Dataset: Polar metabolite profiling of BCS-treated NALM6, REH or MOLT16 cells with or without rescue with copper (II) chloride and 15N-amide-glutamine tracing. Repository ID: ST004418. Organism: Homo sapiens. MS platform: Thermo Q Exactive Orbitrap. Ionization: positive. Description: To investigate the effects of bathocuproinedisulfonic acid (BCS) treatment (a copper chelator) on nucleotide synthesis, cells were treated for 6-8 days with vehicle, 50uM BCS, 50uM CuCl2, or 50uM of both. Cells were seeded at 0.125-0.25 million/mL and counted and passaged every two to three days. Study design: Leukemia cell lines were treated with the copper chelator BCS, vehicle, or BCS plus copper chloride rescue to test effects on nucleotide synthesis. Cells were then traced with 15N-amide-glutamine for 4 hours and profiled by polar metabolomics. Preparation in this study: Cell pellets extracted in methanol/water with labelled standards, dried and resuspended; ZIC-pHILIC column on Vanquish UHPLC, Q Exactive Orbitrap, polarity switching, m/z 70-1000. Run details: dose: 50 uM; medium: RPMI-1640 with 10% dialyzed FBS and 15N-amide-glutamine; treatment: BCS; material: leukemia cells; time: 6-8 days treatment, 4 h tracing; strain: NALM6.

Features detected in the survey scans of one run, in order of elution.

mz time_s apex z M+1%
70.065 876 4.5e5 - -
167.104 876 1.8e5 - -
186.134 876 8.9e4 - -
993.302 876 8.8e4 - -
280.161 876 6.2e4 - -
393.193 876 6.0e4 - -
180.075 876 5.9e4 - -
175.111 877 6.5e5 - -
219.083 877 6.1e5 1 7
185.119 877 1.5e5 - -
175.106 877 1.4e5 - -
371.211 877 1.3e5 - -
710.216 877 1.3e5 - -
219.109 877 1.2e5 - -
175.134 877 1.1e5 - -
175.102 877 9.0e4 - -
241.064 877 7.2e4 - -
73.063 877 6.0e4 - -
207.109 879 3.3e5 - -
175.108 879 2.2e5 - -
138.105 879 1.8e5 - -
229.090 879 1.5e5 - -
179.091 879 1.5e5 - -
238.114 879 1.4e5 - -
235.056 879 1.1e5 - -
213.075 879 1.1e5 - -
391.051 879 1.0e5 - -
75.076 879 8.7e4 - -
157.134 879 8.3e4 - -
827.918 879 7.1e4 2 98
709.644 879 6.9e4 - -
349.229 879 6.7e4 - -
155.082 879 5.9e4 - -
113.107 880 3.1e5 - -
157.109 880 1.3e5 - -
187.132 880 8.3e4 - -
228.232 880 7.8e4 - -
138.056 880 7.2e4 - -
177.119 880 6.9e4 - -
160.133 880 6.8e4 - -
87.079 880 6.1e4 - -
381.219 880 5.9e4 - -
384.294 880 5.9e4 - -
175.129 882 1.8e5 - -
428.035 882 7.4e4 - -
175.057 882 6.8e4 - -
177.126 883 6.4e4 - -
621.566 888 8.5e4 - -
521.064 891 2.0e5 1 27
543.047 891 5.9e4 - -
621.691 891 5.8e4 - -
621.440 897 5.9e4 - -
391.959 903 8.1e4 - -
142.948 909 1.1e5 - -
218.186 916 1.1e5 - -
102.055 920 3.8e5 - -
407.998 926 6.4e4 - -
111.092 930 2.7e5 - -
403.042 930 9.4e4 - -
184.181 934 1.3e5 - -
429.999 950 1.9e5 1 17
478.919 951 8.0e4 - -
450.929 951 5.9e4 - -
456.937 953 3.5e5 1 19
434.955 953 1.5e5 1 17
497.952 953 5.8e4 - -
436.340 964 6.2e4 - -
220.925 965 6.2e4 - -
207.098 973 7.7e4 - -
322.909 976 1.2e5 1 20
396.914 976 1.0e5 - -
124.041 979 6.4e4 - -
400.886 982 1.1e5 - -
798.994 988 1.2e5 1 41
304.898 988 1.1e5 - -
246.000 990 6.1e4 - -
236.124 998 1.6e5 - -
315.173 998 1.3e5 - -
206.114 998 9.1e4 - -
113.107 999 3.8e5 - -
89.071 999 9.8e4 - -
230.175 999 6.8e4 - -
172.133 1011 2.1e5 - -
180.045 1011 7.8e4 - -
276.195 1013 1.5e5 - -
90.091 1015 7.3e4 - -
289.247 1022 1.2e5 - -
245.193 1032 8.9e4 - -
177.087 1038 9.4e4 - -
97.991 1039 9.9e4 - -
382.875 1039 8.4e4 - -
159.149 1039 5.9e4 - -
145.061 1041 5.9e4 - -
164.103 1052 2.1e5 - -
278.902 1052 8.1e4 - -
139.018 1053 1.5e5 - -
280.982 1055 9.3e4 - -
390.876 1055 6.1e4 - -
274.993 1058 1.2e5 - -
311.944 1058 1.0e5 - -
